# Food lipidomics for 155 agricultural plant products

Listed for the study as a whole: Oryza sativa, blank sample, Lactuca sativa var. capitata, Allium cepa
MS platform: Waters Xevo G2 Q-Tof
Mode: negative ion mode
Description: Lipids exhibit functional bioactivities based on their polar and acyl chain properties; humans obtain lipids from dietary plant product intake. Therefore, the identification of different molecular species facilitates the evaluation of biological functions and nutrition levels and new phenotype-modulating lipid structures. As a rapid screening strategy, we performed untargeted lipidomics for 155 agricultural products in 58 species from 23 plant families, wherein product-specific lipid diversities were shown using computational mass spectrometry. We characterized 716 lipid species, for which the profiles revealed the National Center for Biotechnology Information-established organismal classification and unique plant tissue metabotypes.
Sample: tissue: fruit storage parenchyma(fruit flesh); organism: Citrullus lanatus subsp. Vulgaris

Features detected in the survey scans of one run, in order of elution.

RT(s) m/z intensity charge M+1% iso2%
195 178.8423 1.8e3 - - -
195 322.7093 5.6e2 - - -
196 607.4229 5.9e3 1 44 -
196 597.3926 1.7e3 1 52 43
196 609.3999 2.0e3 1 36 -
197 619.4233 5.0e3 1 46 -
198 195.8139 7.9e2 - - -
199 221.8447 6.2e2 - - -
202 621.4393 2.5e4 1 38 7
202 283.2632 1.6e3 - - -
202 109.0396 7.7e2 - - -
203 611.4116 7.2e3 1 36 40
205 609.4367 9.2e2 1 53 -
205 855.5059 1.2e3 1 45 -
208 197.8078 1.3e3 - - -
208 221.8432 5.9e2 - - -
208 176.8427 1.3e3 - - -
208 219.8461 1.1e3 - - -
210 195.8105 8.2e2 - - -
210 100.9338 7.4e2 - - -
210 623.4541 2.9e3 1 41 -
211 705.4530 1.3e3 1 29 -
211 613.4243 1.2e3 1 31 18
211 815.5019 1.7e3 1 51 17
211 971.5485 1.1e3 1 61 46
212 981.5837 3.2e3 1 75 20
212 998.5761 9.3e2 1 60 -
213 831.5060 2.5e4 1 52 17
213 929.4717 1.1e3 1 60 -
214 819.5047 6.4e2 1 35 -
215 841.5159 8.2e2 - - -
215 180.8399 8.3e2 - - -
216 355.3198 8.4e2 - - -
216 857.5216 4.5e3 1 57 17
216 824.5373 7.8e2 - - -
216 812.4971 5.8e2 - - -
217 221.8414 6.4e2 - - -
217 823.5340 1.4e3 - - -
217 807.5091 6.8e2 1 39 -
218 734.4784 4.9e3 1 47 -
218 822.5312 2.8e3 - - -
219 743.4894 3.0e3 1 43 -
220 195.8101 1.4e3 - - -
220 199.8040 7.8e2 - - -
220 740.5281 1.0e3 1 46 -
221 765.5222 5.6e2 1 77 -
221 817.5154 2.2e3 1 49 -
221 845.5265 1.0e3 1 52 12
221 707.4694 2.4e3 1 36 -
222 983.5973 7.2e3 1 57 -
222 973.5697 1.2e3 1 80 63
223 833.5216 3.1e4 1 48 14
223 931.4939 1.3e3 1 35 -
223 1000.5907 1.3e3 1 51 23
223 1035.5530 6.0e2 - - -
224 931.4788 8.0e2 1 59 -
225 197.8088 9.6e2 - - -
226 843.5363 6.8e2 - - -
227 758.5436 7.1e3 1 45 13
227 775.5350 4.6e3 1 52 8
227 712.5390 2.7e3 1 35 12
227 750.5147 1.5e3 - - -
227 798.5482 9.7e2 - - -
227 810.5038 1.8e3 - - -
227 749.5224 1.7e3 - - -
228 819.5295 5.8e3 1 57 33
228 809.4954 2.1e3 - - -
228 836.5219 1.8e3 1 44 29
229 814.5197 7.5e2 1 52 -
229 1451.0325 6.1e2 - - -
229 824.5465 6.3e3 1 51 16
229 745.5055 3.4e3 1 47 -
229 793.5122 7.1e2 - - -
230 736.4949 1.0e4 1 37 13
230 737.4943 4.8e3 1 28 -
231 859.5375 8.5e3 1 53 23
231 683.4692 3.5e3 1 50 10
232 959.5989 3.4e3 - - -
232 742.5404 1.1e3 1 49 -
232 949.5683 9.4e2 1 50 45
232 767.5321 7.6e2 1 50 -
233 176.8433 1.3e3 - - -
233 961.6117 9.0e2 1 23 -
233 709.4841 5.5e3 1 39 -
233 847.5357 9.0e2 1 84 -
233 874.5467 8.0e2 1 75 -
233 799.5747 6.8e2 - - -
234 760.5622 9.2e3 1 43 11
234 777.5509 4.3e3 1 50 -
234 750.5308 3.1e3 1 70 71
234 714.5539 2.4e3 1 52 -
234 975.5867 1.1e3 1 77 54
234 180.8409 8.7e2 - - -
235 985.6120 6.9e3 1 44 20
235 1002.6139 1.2e3 - - -
235 1552.1029 9.5e2 - - -
236 100.9347 7.6e2 - - -
237 835.5366 1.8e4 1 51 16
237 845.5494 8.5e2 - - -
237 903.5410 5.8e2 - - -
